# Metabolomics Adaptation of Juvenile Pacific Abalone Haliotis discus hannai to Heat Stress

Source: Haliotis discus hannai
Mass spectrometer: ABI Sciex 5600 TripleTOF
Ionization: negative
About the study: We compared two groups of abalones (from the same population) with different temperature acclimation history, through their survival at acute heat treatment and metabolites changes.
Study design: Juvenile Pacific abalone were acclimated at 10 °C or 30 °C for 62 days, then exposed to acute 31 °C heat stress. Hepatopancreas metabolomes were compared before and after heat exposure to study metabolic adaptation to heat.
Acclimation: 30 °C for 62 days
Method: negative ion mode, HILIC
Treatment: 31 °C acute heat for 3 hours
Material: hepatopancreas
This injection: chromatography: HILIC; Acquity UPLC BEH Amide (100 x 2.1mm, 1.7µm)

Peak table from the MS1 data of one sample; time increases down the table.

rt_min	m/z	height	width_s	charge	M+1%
4.12	238.088	3.1e3	4	-	-
4.12	345.096	2.3e3	3	-	-
4.12	76.973	2.0e3	30	-	-
4.12	316.168	2.0e3	4	-	-
4.12	380.072	1.9e3	4	-	-
4.13	356.149	4.9e3	4	-	-
4.13	293.150	2.6e3	3	-	-
4.13	329.128	2.3e3	3	-	-
4.13	711.330	1.9e3	3	-	-
4.14	389.094	4.4e3	4	1	15
4.14	454.191	3.5e3	3	-	-
4.14	219.149	2.9e3	3	-	-
4.14	470.169	1.5e3	4	-	-
4.15	231.030	3.9e3	4	-	-
4.15	495.219	3.4e3	3	-	-
4.15	318.128	3.0e3	3	-	-
4.15	190.081	2.6e3	4	-	-
4.16	196.038	8.7e3	4	1	7
4.16	533.229	4.0e3	3	-	-
4.16	278.130	3.5e3	5	1	18
4.16	659.296	2.4e3	3	-	-
4.18	508.306	4.5e3	3	-	-
4.18	438.231	3.9e3	4	1	22
4.18	296.027	2.8e3	3	-	-
4.19	465.236	2.4e3	2	-	-
4.20	111.952	9.8e3	3	-	-
4.20	173.101	6.0e3	3	-	-
4.20	345.104	1.9e3	2	-	-
4.20	268.127	1.8e3	4	-	-
4.20	106.985	1.6e3	3	-	-
4.21	310.130	5.4e3	7	-	-
4.21	668.434	4.6e3	3	1	38
4.21	327.245	4.1e3	11	-	-
4.21	271.179	3.8e3	10	-	-
4.21	387.207	3.1e3	6	1	24
4.21	326.199	2.4e3	5	-	-
4.21	341.226	1.9e3	11	1	23
4.22	644.445	1.6e4	3	1	31
4.22	995.702	1.6e4	3	1	47
4.22	225.067	1.5e4	4	1	13
